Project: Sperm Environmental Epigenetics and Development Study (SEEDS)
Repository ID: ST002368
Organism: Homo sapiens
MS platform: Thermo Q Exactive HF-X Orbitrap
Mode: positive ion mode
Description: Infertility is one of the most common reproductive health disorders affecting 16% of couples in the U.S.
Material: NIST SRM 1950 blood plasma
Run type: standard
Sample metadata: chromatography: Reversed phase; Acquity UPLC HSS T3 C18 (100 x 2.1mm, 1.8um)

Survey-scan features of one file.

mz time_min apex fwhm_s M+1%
155.107 9.71 2.1e6 8 -
151.076 9.71 1.8e6 5 -
237.110 9.71 1.6e6 6 -
165.091 9.71 1.3e6 5 -
234.055 9.71 1.1e6 5 -
239.059 9.71 3.2e5 6 -
185.117 9.71 2.6e5 9 -
190.014 9.71 2.3e5 14 -
128.964 9.71 2.1e5 12 -
190.984 9.71 1.9e5 11 -
152.986 9.71 1.9e5 14 -
214.967 9.71 1.8e5 22 -
197.011 9.73 1.6e6 454 -
151.004 9.73 5.1e5 12 -
88.953 9.73 2.0e5 23 -
259.965 9.73 1.9e5 9 -
149.003 9.76 8.5e5 14 -
152.071 9.76 3.4e5 15 -
209.115 9.78 2.9e6 6 -
183.099 9.78 2.3e6 6 -
134.038 9.78 1.8e5 29 -
131.950 9.81 5.1e5 756 -
175.989 9.81 4.5e5 72 -
175.977 9.81 2.1e5 32 -
238.083 9.81 2.1e5 20 -
139.070 9.84 4.4e5 34 -
141.091 9.86 3.0e5 34 -
235.094 9.86 2.6e5 16 -
163.973 9.86 2.5e5 175 -
166.062 9.86 2.2e5 25 -
84.960 9.89 9.4e6 22 -
163.988 9.89 8.5e6 25 -
168.008 9.89 1.9e6 593 -
166.988 9.89 8.4e5 153 -
293.136 9.89 7.8e5 8 -
197.115 9.89 6.4e5 8 -
152.071 9.89 2.9e5 14 -
123.975 9.89 2.5e5 57 -
151.002 9.89 2.4e5 75 -
72.937 9.89 2.2e5 42 -
313.143 9.89 1.9e5 9 -
129.066 9.89 1.6e5 8 -
149.003 9.91 8.9e5 23 -
169.086 9.91 2.1e5 9 -
141.066 9.91 1.8e5 11 -
123.081 9.94 1.4e6 15 -
111.021 9.94 2.3e5 169 -
171.102 9.94 2.2e5 36 -
137.992 9.94 2.0e5 17 -
185.031 9.94 1.8e5 8 -
222.147 9.97 8.2e6 8 10
254.173 9.97 6.1e6 8 -
200.165 9.97 4.5e6 6 -
119.086 9.97 2.4e5 8 -
125.071 9.97 2.0e5 18 -
154.123 9.97 2.0e5 31 -
119.022 9.97 1.6e5 6 -
139.055 9.99 2.6e6 424 -
151.076 9.99 9.1e5 6 -
115.039 9.99 2.4e5 35 -
152.986 9.99 1.9e5 15 -
155.107 10.02 2.0e6 8 -
295.928 10.02 3.1e5 158 -
138.952 10.02 2.1e5 43 -
136.112 10.02 1.7e5 12 -
299.110 10.04 2.2e6 5 -
175.033 10.04 2.0e5 25 -
203.053 10.07 1.4e6 6 -
117.091 10.09 5.8e6 38 6
207.136 10.09 2.6e6 6 -
143.034 10.09 4.5e5 12 -
152.070 10.09 2.5e5 6 -
189.044 10.09 2.3e5 40 -
160.965 10.09 1.8e5 26 -
84.960 10.12 9.0e6 12 -
241.029 10.12 1.4e6 5 -
327.141 10.12 1.0e6 8 -
219.047 10.12 8.7e5 5 -
195.136 10.12 2.6e5 14 -
207.967 10.12 2.2e5 46 -
161.012 10.15 3.2e6 424 -
245.985 10.15 1.7e6 404 -
237.110 10.15 1.5e6 8 -
216.008 10.15 1.7e5 23 -
161.981 10.17 1.9e6 643 -
145.050 10.17 7.0e5 21 -
223.998 10.17 4.0e5 371 -
251.089 10.17 3.3e5 29 -
152.071 10.17 2.8e5 11 -
116.989 10.17 2.7e5 9 -
453.895 10.17 2.4e5 39 -
136.000 10.17 2.3e5 79 -
75.081 10.17 1.8e5 23 -
177.089 10.17 1.7e5 8 -
213.110 10.20 1.3e6 18 -
139.070 10.20 5.1e5 65 -
198.007 10.20 3.2e5 285 -
181.120 10.20 3.2e5 29 -
109.084 10.20 1.8e5 18 -
139.084 10.22 1.8e5 11 -
207.136 10.25 4.3e6 6 -
185.154 10.25 5.7e5 14 -
149.003 10.27 7.1e5 21 -
149.017 10.27 3.8e5 12 -
105.110 10.27 2.4e5 108 -
142.086 10.27 2.0e5 22 -
225.110 10.30 3.9e6 6 -
163.075 10.30 2.6e6 6 -
269.138 10.30 2.1e6 12 -
117.070 10.30 1.2e6 6 -
107.049 10.30 7.1e5 8 -
331.209 10.30 4.5e5 14 -
128.964 10.30 2.3e5 17 -
128.046 10.30 1.8e5 35 -
171.010 10.30 1.7e5 11 -
307.085 10.32 4.1e6 6 -
277.141 10.32 6.5e5 8 -
293.136 10.32 6.1e5 6 -
119.086 10.32 5.5e5 6 -
105.070 10.32 4.7e5 6 -
117.055 10.32 1.9e5 25 -
199.058 10.32 1.8e5 29 -
238.083 10.32 1.7e5 12 -
157.122 10.35 6.3e5 14 -
143.034 10.35 4.2e5 12 -
164.991 10.35 3.6e5 66 -
234.147 10.35 2.4e5 6 -
152.070 10.35 2.3e5 6 -
179.104 10.37 1.2e6 12 -
141.128 10.37 4.1e5 670 -
158.097 10.37 2.0e5 20 -
181.086 10.40 4.9e5 8 -
129.055 10.40 2.1e5 14 -
88.991 10.43 1.2e6 612 -
84.960 10.45 9.3e6 20 -
181.122 10.45 8.8e5 5 -
119.983 10.45 6.0e5 411 -
160.133 10.45 1.9e5 12 -
134.997 10.48 9.4e6 21 -
193.120 10.48 3.4e6 8 -
241.141 10.48 3.1e6 8 -
209.115 10.48 2.0e6 8 -
201.149 10.48 1.1e6 6 -
177.089 10.48 6.3e5 9 -
169.122 10.48 3.6e5 12 -
166.981 10.48 2.8e5 117 -
151.002 10.48 2.4e5 31 -
195.998 10.48 2.2e5 25 -
127.112 10.48 1.9e5 14 -
194.008 10.50 1.8e6 367 -
135.982 10.50 2.0e5 26 -
103.039 10.50 1.6e5 23 -
177.018 10.53 9.9e5 498 -
152.071 10.53 3.1e5 26 -
185.154 10.53 3.0e5 20 -
141.091 10.53 2.5e5 15 -
137.058 10.53 2.0e5 14 -
121.008 10.53 1.9e5 17 -
315.178 10.55 3.3e5 8 -
180.980 10.55 2.6e5 140 -
236.072 10.58 1.0e7 6 -
214.090 10.58 6.3e6 5 -
314.232 10.58 2.7e6 6 -
94.041 10.58 6.5e5 8 -
166.982 10.58 2.5e5 12 -
246.243 10.60 6.3e6 5 -
294.920 10.60 3.0e5 234 -
136.076 10.60 2.1e5 23 -
84.960 10.63 8.9e6 17 -
229.084 10.63 1.5e6 5 -
211.130 10.63 7.0e5 11 -
145.050 10.63 6.2e5 23 -
122.930 10.63 4.4e5 215 -
164.991 10.63 3.3e5 17 -
152.986 10.63 2.1e5 32 -
144.138 10.66 9.4e5 6 -
301.198 10.66 5.4e5 5 -
148.898 10.66 2.2e5 14 -
143.034 10.68 4.0e5 11 -
87.044 10.68 2.1e5 8 -
134.997 10.71 9.3e6 25 -
127.035 10.71 6.8e6 265 -
225.110 10.71 5.1e6 5 -
149.003 10.71 6.9e5 40 -
132.957 10.71 3.0e5 38 -
139.083 10.71 2.4e5 12 -
187.008 10.71 2.0e5 9 -
121.065 10.71 1.9e5 11 -
155.030 10.74 5.1e6 505 3
249.110 10.74 8.1e5 8 -
219.028 10.74 7.7e5 448 -
141.003 10.74 3.5e5 111 -
101.107 10.74 2.4e5 65 -
265.141 10.74 2.2e5 9 -
176.128 10.74 1.8e5 14 -
115.039 10.74 1.8e5 9 -
191.000 10.74 1.7e5 14 -
277.141 10.76 1.0e6 11 -
115.112 10.76 3.6e5 73 -
75.081 10.76 1.8e5 20 -
195.136 10.79 4.2e5 9 -
164.991 10.79 3.2e5 12 -
121.989 10.79 2.8e5 122 -
163.980 10.79 2.5e5 23 -
158.097 10.79 2.1e5 23 -
163.060 10.79 2.0e5 23 -
171.102 10.79 1.6e5 9 -
97.101 10.81 9.1e5 40 -
166.989 10.81 5.4e5 12 -
318.957 10.81 1.8e5 17 -
221.115 10.84 2.0e6 6 -
135.081 10.84 2.9e5 8 -
233.078 10.84 2.8e5 83 -
154.123 10.84 2.3e5 31 -
190.039 10.84 2.0e5 11 -
136.112 10.84 1.7e5 39 -
91.956 10.84 1.7e5 17 -
141.091 10.86 1.7e6 6 -
243.090 10.86 4.3e5 8 -
143.034 10.86 3.9e5 134 -
181.000 10.86 2.2e5 30 -
133.105 10.86 1.7e5 12 -
237.110 10.89 9.8e5 9 -
163.112 10.89 8.7e5 5 -
151.112 10.89 3.1e5 43 -
128.046 10.89 2.1e5 11 -
84.960 10.91 9.5e6 20 -
262.238 10.91 2.5e6 5 -
209.151 10.91 1.4e6 6 -
223.130 10.91 1.1e6 14 -
70.981 10.91 9.4e5 456 -
145.049 10.91 5.7e5 6 -
183.138 10.91 1.8e5 8 -
137.059 10.91 1.7e5 12 -
241.141 10.94 9.6e6 6 10
209.115 10.94 6.1e6 6 -
187.133 10.94 2.9e6 6 -
127.112 10.94 3.3e5 49 -
214.967 10.94 2.4e5 82 -
137.066 10.94 1.7e5 12 -
151.075 10.97 5.0e6 6 -
367.209 10.97 7.0e5 11 -
203.053 10.97 1.9e5 12 -
238.083 10.97 1.7e5 17 -
236.162 10.99 4.0e6 6 -
268.188 10.99 3.8e6 6 -
214.180 10.99 3.1e6 6 -
184.973 10.99 2.3e5 46 -
207.967 10.99 1.8e5 19 -
163.075 11.02 9.7e5 14 -
152.071 11.02 2.8e5 23 -
107.972 11.02 2.0e5 22 -
193.012 11.02 1.9e5 48 -
134.997 11.05 9.0e6 20 -
193.039 11.05 2.4e6 511 -
279.156 11.05 4.7e5 12 -
113.107 11.05 3.0e5 603 -
201.073 11.05 2.6e5 100 -
148.898 11.05 2.5e5 14 -
155.031 11.05 2.5e5 86 -
189.044 11.05 1.9e5 9 -
91.039 11.07 6.6e6 57 -
179.104 11.07 3.7e6 6 -
157.122 11.07 1.4e6 6 -
164.991 11.07 3.5e5 42 -
196.008 11.07 2.3e5 28 -
151.002 11.07 2.3e5 69 -
143.068 11.07 2.2e5 51 -
107.049 11.10 1.5e6 6 -
160.949 11.10 2.5e5 17 -
139.063 11.10 2.2e5 34 -
148.097 11.10 2.2e5 83 -
166.982 11.10 2.0e5 18 -
261.110 11.12 9.3e6 6 12
116.984 11.12 1.2e6 11 -
197.115 11.12 7.1e5 6 -
166.989 11.12 4.4e5 11 -
253.141 11.12 4.4e5 106 -
239.128 11.12 3.8e5 9 -
163.980 11.12 3.5e5 31 -
185.154 11.12 3.3e5 14 -
141.090 11.12 2.9e5 23 -
129.066 11.12 2.0e5 11 -
237.146 11.17 4.4e6 6 -
245.078 11.20 3.8e6 5 -
149.023 11.20 3.5e6 8 -
181.050 11.20 1.3e6 8 -
223.096 11.20 8.5e5 8 -
169.120 11.20 8.0e5 9 -
152.070 11.23 2.5e5 6 -
105.070 11.23 2.1e5 9 -
209.154 11.25 1.4e6 5 -
249.146 11.25 5.8e5 8 -
221.115 11.28 6.3e5 9 -
85.028 11.28 2.1e5 29 -
75.100 11.28 1.8e5 11 -
213.146 11.30 6.3e6 6 -
239.125 11.30 1.4e6 9 -
169.122 11.30 5.3e5 9 -
181.122 11.30 4.2e5 9 -
187.094 11.30 1.6e5 9 -
134.997 11.33 9.1e6 11 -
221.151 11.33 1.4e6 9 -
209.115 11.33 1.2e6 18 -
167.106 11.33 3.7e5 26 -
367.209 11.33 2.6e5 14 -
161.096 11.33 2.5e5 23 -
151.112 11.33 2.3e5 18 -
87.044 11.33 2.2e5 35 -
88.953 11.33 2.2e5 49 -
191.000 11.33 2.0e5 20 -
156.033 11.33 1.9e5 14 -
91.956 11.33 1.6e5 12 -
149.023 11.35 3.9e6 8 -
177.055 11.35 2.4e6 5 -
163.039 11.35 1.9e6 8 -
181.050 11.35 1.4e6 9 -
217.180 11.35 1.1e6 8 -
197.004 11.35 6.6e5 352 -
145.050 11.35 6.1e5 25 -
182.951 11.35 2.5e5 32 -
146.081 11.35 2.4e5 14 -
110.060 11.35 2.2e5 46 -
344.990 11.35 2.0e5 24 -
195.998 11.35 1.7e5 26 -
138.055 11.38 2.2e5 25 -
164.981 11.40 1.0e6 251 -
149.003 11.40 6.0e5 37 -
152.071 11.40 3.2e5 47 -
94.065 11.40 3.2e5 254 -
138.952 11.40 2.6e5 31 -
105.110 11.40 2.1e5 24 -
213.007 11.40 2.0e5 45 -
139.070 11.43 5.2e5 11 -
164.991 11.43 3.8e5 15 -
153.044 11.43 2.0e5 9 -
191.104 11.43 1.8e5 12 -
133.035 11.45 6.3e6 350 -
205.122 11.45 1.5e6 9 -
263.162 11.45 4.5e5 9 -
389.251 11.45 3.0e5 9 -
210.019 11.45 2.8e5 186 -
158.097 11.45 2.2e5 14 -
152.986 11.45 2.2e5 34 -
391.284 11.45 2.2e5 52 -
139.084 11.45 2.2e5 26 -
216.008 11.45 2.0e5 9 -
142.086 11.45 1.9e5 20 -
141.066 11.45 1.6e5 14 -
145.050 11.48 5.2e5 8 -
141.091 11.48 4.1e5 20 -
147.117 11.48 3.8e5 12 -
281.172 11.48 3.0e5 25 -
100.039 11.48 1.9e5 42 -
121.065 11.48 1.8e5 8 -
255.157 11.51 7.1e6 6 15
223.130 11.51 4.4e6 8 -
215.164 11.51 3.1e6 6 -
183.138 11.51 9.2e5 8 -
271.121 11.51 7.9e5 6 -
295.151 11.51 5.7e5 6 -
163.974 11.51 5.0e5 17 -
201.149 11.51 4.5e5 6 -
128.964 11.51 2.1e5 22 -
118.125 11.53 2.4e5 11 -
119.090 11.56 2.2e5 11 -
106.026 11.56 1.8e5 15 -
223.168 11.58 7.0e5 14 -
139.076 11.58 5.5e5 8 -
185.154 11.58 4.9e5 14 -
116.989 11.58 4.4e5 15 -
201.024 11.58 1.9e5 19 -
113.060 11.61 1.0e6 6 -
145.050 11.61 5.2e5 12 -
251.125 11.64 1.3e6 6 -
149.009 11.64 6.6e5 20 -
167.107 11.64 3.3e5 16 -
249.146 11.64 2.8e5 12 -
190.039 11.64 2.0e5 14 -
73.065 11.66 7.5e6 32 -
141.091 11.66 2.3e5 17 -
139.063 11.66 2.2e5 14 -
153.044 11.66 2.1e5 11 -
134.997 11.69 8.4e6 55 -
121.017 11.69 2.0e6 431 -
227.975 11.69 1.1e6 334 -
274.017 11.69 2.5e5 11 -
160.949 11.69 2.5e5 8 -
175.977 11.69 2.4e5 34 -
256.945 11.69 2.3e5 16 -
344.990 11.69 2.0e5 11 -
155.047 11.69 1.8e5 9 -
119.019 11.69 1.8e5 17 -
167.023 11.71 3.0e6 542 -
96.044 11.71 2.1e5 11 -
131.980 11.71 2.0e5 27 -
132.066 11.71 1.8e5 20 -
184.973 11.71 1.6e5 14 -
137.066 11.74 2.1e5 26 -
223.097 11.76 9.9e6 8 -
